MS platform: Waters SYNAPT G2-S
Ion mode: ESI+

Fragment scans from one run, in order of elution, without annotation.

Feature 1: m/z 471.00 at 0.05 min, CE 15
{"peaks": [[66.002,54],[71.937,54],[111.886,58],[130.144,53],[138.934,53],[173.036,58],[243.074,61],[298.811,86],[316.875,100],[320.195,56]]}

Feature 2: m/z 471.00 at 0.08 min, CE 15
{"peaks": [[70.065,71],[87.981,71],[112.926,83],[117.928,69],[123.030,78],[205.184,73],[227.848,93],[277.899,100],[325.195,71],[326.328,76]]}

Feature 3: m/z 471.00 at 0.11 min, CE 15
{"peaks": [[53.934,55],[74.916,52],[200.216,100],[263.010,78],[272.837,55],[287.304,60],[290.004,52],[418.338,55],[438.881,53],[446.463,57]]}

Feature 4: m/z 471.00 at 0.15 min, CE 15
{"peaks": [[57.078,72],[64.935,71],[236.178,69],[245.074,73],[266.841,100],[271.078,94],[295.778,83],[303.908,67],[357.012,71],[400.191,69]]}

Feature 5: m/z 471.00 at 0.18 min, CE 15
{"peaks": [[72.105,79],[107.079,79],[139.176,87],[227.081,82],[229.882,82],[288.813,84],[361.777,82],[366.443,82],[411.108,100],[418.265,89]]}

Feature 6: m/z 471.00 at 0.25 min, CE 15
{"peaks": [[52.026,88],[102.978,94],[113.046,91],[128.142,97],[140.181,94],[270.011,88],[299.247,91],[325.988,100],[334.834,84],[388.176,88]]}

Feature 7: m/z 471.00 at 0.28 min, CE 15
{"peaks": [[63.095,88],[67.973,85],[73.103,83],[93.908,80],[113.005,80],[137.023,83],[216.086,80],[223.196,85],[332.052,100],[401.948,86]]}

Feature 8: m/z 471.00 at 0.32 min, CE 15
{"peaks": [[51.042,73],[66.986,80],[70.023,73],[82.932,78],[90.952,73],[104.915,100],[135.065,80],[144.031,78],[232.158,78],[234.893,85]]}

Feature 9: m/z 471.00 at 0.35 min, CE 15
{"peaks": [[95.958,88],[136.150,85],[143.003,85],[173.900,94],[221.827,100],[228.895,100],[250.905,85],[251.924,88],[261.827,85],[428.100,88]]}

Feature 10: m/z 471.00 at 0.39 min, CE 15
{"peaks": [[70.933,76],[72.915,71],[82.074,100],[111.998,67],[128.843,69],[129.892,67],[169.179,73],[210.900,93],[240.079,78],[380.188,67]]}

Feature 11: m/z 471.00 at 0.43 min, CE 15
{"peaks": [[64.052,97],[73.076,97],[83.061,94],[131.157,100],[145.890,94],[160.898,94],[232.972,94],[255.765,100],[274.786,94],[288.297,94]]}

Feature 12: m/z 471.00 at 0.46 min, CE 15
{"peaks": [[69.041,70],[73.025,70],[77.065,77],[85.113,100],[119.120,75],[244.200,77],[246.816,73],[329.658,80],[359.123,77],[384.428,73]]}

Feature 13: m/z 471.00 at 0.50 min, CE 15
{"peaks": [[88.886,82],[88.925,82],[105.868,82],[108.109,79],[128.849,79],[160.148,87],[223.088,87],[228.872,100],[399.170,82],[432.302,82]]}

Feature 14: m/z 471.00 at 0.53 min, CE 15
{"peaks": [[52.046,96],[87.952,90],[115.977,100],[159.890,93],[176.930,88],[185.003,91],[331.823,97],[345.731,91],[436.359,94],[467.410,91]]}

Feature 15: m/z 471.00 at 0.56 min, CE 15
{"peaks": [[64.030,62],[67.977,58],[71.069,58],[107.856,56],[175.098,58],[222.084,60],[255.790,100],[322.993,60],[340.292,60],[363.326,58]]}

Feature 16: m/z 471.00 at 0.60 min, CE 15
{"peaks": [[63.093,94],[79.979,97],[170.826,77],[182.821,77],[197.245,94],[201.868,90],[342.833,94],[427.117,81],[436.371,100],[437.857,81]]}

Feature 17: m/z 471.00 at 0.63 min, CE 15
{"peaks": [[80.021,90],[85.079,88],[91.930,99],[99.118,94],[145.064,91],[151.987,97],[268.762,91],[313.757,94],[344.291,91],[432.334,100]]}

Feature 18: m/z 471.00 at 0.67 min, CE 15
{"peaks": [[73.976,72],[116.085,67],[145.172,76],[188.054,65],[242.831,67],[312.816,100],[320.856,80],[343.166,83],[347.934,70],[430.316,96]]}

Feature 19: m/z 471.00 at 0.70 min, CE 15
{"peaks": [[75.903,70],[103.945,65],[119.062,100],[127.117,72],[131.023,72],[188.053,74],[237.897,67],[349.825,67],[364.755,78],[366.034,72]]}

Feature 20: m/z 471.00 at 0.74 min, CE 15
{"peaks": [[56.910,96],[74.937,97],[137.078,97],[209.076,97],[344.898,100],[351.828,97],[354.675,97],[364.997,100],[405.389,97],[417.421,100]]}

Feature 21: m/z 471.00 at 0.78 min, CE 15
{"peaks": [[52.029,54],[70.008,57],[89.862,55],[107.113,54],[137.050,57],[179.855,54],[272.129,54],[320.322,71],[391.157,57],[413.023,100]]}

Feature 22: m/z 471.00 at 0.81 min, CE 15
{"peaks": [[69.965,81],[95.951,79],[135.990,76],[142.927,81],[150.912,74],[242.951,79],[246.832,100],[260.130,74],[307.188,76],[438.102,76]]}

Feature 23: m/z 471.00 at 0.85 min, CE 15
{"peaks": [[75.060,91],[88.882,88],[98.965,97],[101.113,88],[255.322,91],[284.150,85],[332.704,91],[333.785,88],[374.980,100],[427.525,88]]}

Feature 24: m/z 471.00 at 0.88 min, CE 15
{"peaks": [[58.890,91],[62.065,91],[67.934,100],[126.147,91],[166.078,100],[201.862,98],[228.834,100],[311.094,94],[346.680,94],[376.215,97]]}

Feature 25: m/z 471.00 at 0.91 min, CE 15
{"peaks": [[71.045,88],[79.086,85],[94.950,97],[245.180,85],[245.859,72],[321.347,85],[327.825,88],[331.091,85],[345.993,91],[449.183,100]]}

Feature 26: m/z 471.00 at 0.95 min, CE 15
{"peaks": [[76.914,72],[103.133,65],[132.119,74],[176.087,100],[184.179,65],[186.808,67],[245.921,70],[333.937,70],[413.352,77],[427.352,65]]}

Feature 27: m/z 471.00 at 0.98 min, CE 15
{"peaks": [[68.087,73],[92.984,69],[97.956,100],[106.029,67],[147.178,69],[238.928,71],[323.840,78],[401.922,71],[413.817,76],[427.494,69]]}

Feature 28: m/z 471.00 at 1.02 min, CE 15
{"peaks": [[67.960,84],[89.956,56],[111.097,59],[122.851,60],[135.839,56],[240.073,55],[299.128,56],[310.771,55],[317.797,55],[318.334,100]]}

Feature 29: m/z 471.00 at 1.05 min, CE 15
{"peaks": [[71.906,67],[123.839,67],[190.994,71],[201.845,64],[203.810,71],[218.986,77],[242.950,90],[327.037,67],[363.398,64],[451.172,100]]}

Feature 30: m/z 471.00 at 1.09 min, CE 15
{"peaks": [[130.036,30],[218.984,49],[224.937,38],[240.953,100],[241.949,30],[259.940,43],[289.081,38],[338.924,38],[372.945,66],[452.904,65]]}
